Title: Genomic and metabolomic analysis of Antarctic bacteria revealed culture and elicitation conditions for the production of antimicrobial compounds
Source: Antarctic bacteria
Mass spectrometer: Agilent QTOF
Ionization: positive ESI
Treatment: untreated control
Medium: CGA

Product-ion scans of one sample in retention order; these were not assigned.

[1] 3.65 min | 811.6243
M/Z|Relative
297.1704|0.01
599.4526|0.02
663.5030|0.01
699.5623|0.01
807.3125|0.01
807.8134|0.01
808.8856|0.01
811.6281|1.00

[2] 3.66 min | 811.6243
M/Z|Relative
81.0284|0.01
87.0437|0.01
494.4467|0.01
501.4074|0.02
653.5208|0.01
698.5334|0.01
699.5466|0.01
713.5726|0.02
787.5988|0.01
811.6299|1.00

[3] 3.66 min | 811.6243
M/Z|Relative
199.1270|0.02
239.1332|0.02
253.1526|0.02
270.9925|0.02
378.1967|0.02
447.3464|0.02
568.4771|0.02
582.4784|0.02
599.4816|0.06
652.5350|0.04
697.5356|0.03
698.5433|0.16
699.5546|0.05
700.5405|0.02
767.5986|0.03
768.6208|0.04
793.6234|0.02
811.6265|1.00

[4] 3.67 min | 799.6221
M/Z|Relative
231.1646|0.01
322.1738|0.01
573.5033|0.01
587.4630|0.02
686.5549|0.01
757.4239|0.01
799.6290|1.00

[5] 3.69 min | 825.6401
M/Z|Relative
322.1642|0.01
668.5447|0.01
712.5431|0.01
713.5859|0.01
745.8300|0.01
825.6469|1.00

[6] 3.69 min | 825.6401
M/Z|Relative
239.1280|0.02
280.2430|0.01
352.2232|0.01
470.4144|0.01
515.4544|0.01
567.4734|0.02
567.5137|0.01
568.4738|0.01
594.4742|0.01
613.4923|0.03
614.4871|0.01
666.5469|0.04
667.5504|0.01
712.5084|0.01
712.5560|0.12
713.5725|0.03
781.6099|0.01
825.6467|1.00

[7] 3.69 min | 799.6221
M/Z|Relative
81.0254|0.04
500.4453|0.01
525.3091|0.02
573.4890|0.01
573.5270|0.01
735.0281|0.01
796.2322|0.01
799.6273|1.00

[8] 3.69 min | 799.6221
M/Z|Relative
72.0805|0.04
171.1493|0.01
231.1682|0.06
330.2386|0.03
355.0717|0.01
428.4988|0.02
438.3095|0.02
474.4228|0.02
480.4148|0.02
517.3086|0.01
573.4916|0.05
590.5281|0.02
643.5340|0.01
645.3097|0.02
662.5654|0.02
686.5309|0.02
690.5598|0.05
799.6255|1.00

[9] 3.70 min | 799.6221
M/Z|Relative
72.0788|0.22
199.1399|0.05
231.1657|0.05
321.1863|0.03
330.2300|0.03
352.2119|0.04
488.4052|0.04
541.4579|0.04
545.5002|0.07
568.4662|0.03
587.4740|0.04
667.5356|0.03
686.5322|0.13
687.5335|0.06
688.5567|0.03
689.5403|0.05
728.5420|0.05
799.6248|1.00

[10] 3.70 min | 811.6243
M/Z|Relative
64.9803|0.01
654.5017|0.01
698.5386|0.03
723.5986|0.01
807.6759|0.01
811.6252|1.00

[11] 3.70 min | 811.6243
M/Z|Relative
98.1144|0.01
143.0704|0.03
200.1341|0.01
205.0917|0.01
231.1642|0.01
285.1891|0.01
352.2116|0.02
512.3838|0.01
554.4840|0.01
599.8426|0.01
604.4470|0.01
678.5939|0.01
679.4553|0.01
697.5613|0.02
698.5475|0.02
726.8334|0.04
794.6400|0.01
811.6263|1.00

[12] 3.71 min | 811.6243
M/Z|Relative
59.0472|0.04
98.0596|0.02
140.0658|0.03
181.1208|0.05
199.1289|0.03
378.2307|0.02
383.3107|0.02
457.4223|0.03
553.4749|0.02
599.4617|0.04
640.5411|0.02
652.5472|0.03
698.5381|0.14
699.5488|0.07
700.5501|0.02
768.6090|0.02
769.6025|0.04
811.6252|1.00

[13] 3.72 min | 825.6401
M/Z|Relative
110.1401|0.02
271.1711|0.02
277.1976|0.04
383.1926|0.01
712.5570|0.02
742.5278|0.01
821.4031|0.01
821.8690|0.02
823.1180|0.01
825.6397|1.00

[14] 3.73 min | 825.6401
M/Z|Relative
149.1307|0.01
348.2273|0.01
537.4784|0.08
553.4841|0.04
557.3661|0.05
613.4925|0.05
653.0433|0.03
666.5345|0.01
712.5696|0.03
713.5537|0.03
761.5203|0.01
782.2414|0.01
798.7807|0.04
821.4396|0.01
821.9891|0.02
825.6403|1.00

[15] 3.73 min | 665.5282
M/Z|Relative
160.0448|0.01
365.2310|0.01
383.1297|0.01
497.2750|0.01
609.4048|0.01
665.5330|1.00

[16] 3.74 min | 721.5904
M/Z|Relative
59.0595|0.04
717.2687|0.01
717.5651|0.01
721.5936|1.00

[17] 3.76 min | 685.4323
M/Z|Relative
685.4373|1.00

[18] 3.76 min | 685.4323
M/Z|Relative
685.4362|1.00

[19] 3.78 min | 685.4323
M/Z|Relative
685.4356|1.00

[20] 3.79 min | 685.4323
M/Z|Relative
562.7703|0.01
685.4365|1.00

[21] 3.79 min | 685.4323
M/Z|Relative
685.4377|1.00
685.7565|0.01

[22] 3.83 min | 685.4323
M/Z|Relative
157.1267|0.03
685.4365|1.00

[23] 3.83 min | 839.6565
M/Z|Relative
608.4945|0.01
615.7456|0.01
627.4903|0.01
698.9768|0.01
727.5831|0.01
835.7361|0.01
839.6589|1.00

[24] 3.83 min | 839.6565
M/Z|Relative
104.9913|0.01
627.5026|0.02
663.4491|0.01
680.5737|0.01
726.5791|0.03
835.6984|0.01
839.6608|1.00

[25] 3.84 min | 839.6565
M/Z|Relative
69.0681|0.01
86.0942|0.01
104.9915|0.01
321.1746|0.01
378.1830|0.02
538.4857|0.01
609.5013|0.01
627.5059|0.04
628.5011|0.01
680.5536|0.01
680.5861|0.01
681.5609|0.03
681.5797|0.03
726.5709|0.13
727.5760|0.06
728.5757|0.02
795.6174|0.02
839.6606|1.00

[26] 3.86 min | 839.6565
M/Z|Relative
726.5615|0.01
727.1832|0.01
835.3486|0.02
839.6578|1.00

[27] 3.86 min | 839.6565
M/Z|Relative
94.0664|0.01
287.1570|0.04
288.1555|0.02
315.1985|0.02
673.3980|0.01
680.5524|0.02
683.5671|0.01
726.5687|0.02
835.4050|0.01
839.6601|1.00

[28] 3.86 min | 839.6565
M/Z|Relative
90.9765|0.03
104.9951|0.02
140.0648|0.03
193.0561|0.01
230.9916|0.03
285.1758|0.02
292.1421|0.02
528.4245|0.02
627.5307|0.04
680.5579|0.02
725.5710|0.02
726.5685|0.11
727.5724|0.11
727.6249|0.02
728.5732|0.02
783.5777|0.02
795.6343|0.02
839.6569|1.00

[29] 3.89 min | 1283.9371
M/Z|Relative
153.8038|0.02
671.4632|0.02
733.4258|0.01
818.6792|0.01
872.7097|0.01
952.8752|0.01
1022.1637|0.01
1041.6793|0.01
1196.4658|0.01
1239.9387|0.01
1268.4470|0.01
1276.2273|0.01
1280.1174|0.01
1283.9481|1.00

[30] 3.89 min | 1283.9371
M/Z|Relative
81.0688|0.02
236.2437|0.01
372.1147|0.01
440.9047|0.02
442.3588|0.02
561.3609|0.01
689.4515|0.01
733.4294|0.02
795.1830|0.01
905.5908|0.01
937.6584|0.01
1003.5886|0.01
1241.4501|0.01
1276.5631|0.01
1277.7706|0.01
1280.0840|0.01
1280.4205|0.01
1283.9448|1.00

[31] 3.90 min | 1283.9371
M/Z|Relative
73.0489|0.01
233.0995|0.01
326.9203|0.03
331.2196|0.02
488.3003|0.01
589.4523|0.04
619.5961|0.01
689.4335|0.01
733.4380|0.04
789.4893|0.02
821.6051|0.01
1001.5954|0.01
1030.7063|0.02
1111.4332|0.01
1269.6122|0.01
1276.7732|0.01
1277.5640|0.01
1283.9443|1.00

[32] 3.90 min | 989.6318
M/Z|Relative
575.3215|0.01
864.1436|0.02
958.0535|0.01
980.6733|0.01
986.7824|0.01
989.6357|1.00

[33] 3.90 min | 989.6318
M/Z|Relative
200.9956|0.03
484.3862|0.01
603.3766|0.02
677.3634|0.01
705.1785|0.02
790.3076|0.01
838.8073|0.01
883.7583|0.01
945.6070|0.01
982.2190|0.01
985.2371|0.01
986.7137|0.01
989.6356|1.00

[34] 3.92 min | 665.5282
M/Z|Relative
233.1693|0.01
420.3573|0.01
509.3540|0.01
609.3900|0.01
647.9224|0.01
665.5333|1.00

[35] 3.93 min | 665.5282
M/Z|Relative
157.1174|0.02
353.2181|0.01
413.1754|0.01
467.3557|0.01
481.3175|0.01
497.2632|0.01
532.5215|0.01
554.3374|0.01
609.4186|0.01
665.5331|1.00

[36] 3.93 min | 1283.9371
M/Z|Relative
234.7801|0.02
913.4006|0.01
1025.0759|0.01
1121.7609|0.01
1230.3854|0.01
1277.5001|0.01
1277.8472|0.01
1283.9432|1.00

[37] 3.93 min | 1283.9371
M/Z|Relative
73.0145|0.02
421.2850|0.01
449.1471|0.01
487.2901|0.01
699.4086|0.02
929.7444|0.01
1115.5990|0.01
1202.4929|0.01
1242.5964|0.01
1263.6724|0.01
1276.6361|0.01
1277.2408|0.01
1283.9430|1.00

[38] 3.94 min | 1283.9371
M/Z|Relative
109.0623|0.01
123.1181|0.02
129.9961|0.01
132.1024|0.01
164.1083|0.01
196.1276|0.02
223.1442|0.01
429.0787|0.02
581.5166|0.01
657.4232|0.01
702.4201|0.01
718.5497|0.01
733.4571|0.02
734.4941|0.01
757.4803|0.01
1015.7620|0.01
1151.7683|0.01
1283.9399|1.00

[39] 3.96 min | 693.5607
M/Z|Relative
329.2128|0.01
593.4955|0.01
672.6268|0.02
689.8730|0.01
690.3559|0.01
693.5638|1.00

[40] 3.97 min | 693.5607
M/Z|Relative
86.0928|0.04
357.1667|0.01
370.3371|0.02
380.3412|0.01
626.4478|0.01
675.4651|0.03
689.7385|0.01
693.5619|1.00

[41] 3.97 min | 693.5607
M/Z|Relative
95.0828|0.03
115.0854|0.39
121.1008|0.04
153.1224|0.04
209.1156|0.02
247.2371|0.03
331.8835|0.07
379.3332|0.14
397.3341|0.04
414.3582|0.03
565.4389|0.02
600.0813|0.02
612.5495|0.01
689.8000|0.07
693.5610|1.00

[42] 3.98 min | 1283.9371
M/Z|Relative
366.2287|0.17
558.7089|0.09
733.4338|0.09
781.4858|0.05
877.4968|0.05
1118.1835|0.04
1250.2589|0.10
1265.9587|0.15
1283.9381|1.00

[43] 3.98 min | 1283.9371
M/Z|Relative
620.5358|0.07
1041.7764|0.10
1142.7134|0.07
1216.0667|0.09
1228.3120|0.03
1241.4836|0.02
1247.8752|0.19
1250.7113|0.14
1259.9114|0.06
1262.2467|0.09
1276.1277|0.07
1278.8837|0.09
1283.9412|1.00

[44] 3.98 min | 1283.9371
M/Z|Relative
190.0457|0.19
226.1057|0.76
332.8650|0.18
427.1168|0.16
690.5180|0.08
699.5040|0.10
877.6816|0.35
889.5165|0.08
903.8700|0.10
917.2993|0.39
1015.9910|0.21
1056.6515|0.32
1075.5052|0.10
1076.1460|0.14
1162.6704|0.23
1268.8048|0.20
1275.9930|0.11
1283.9475|1.00
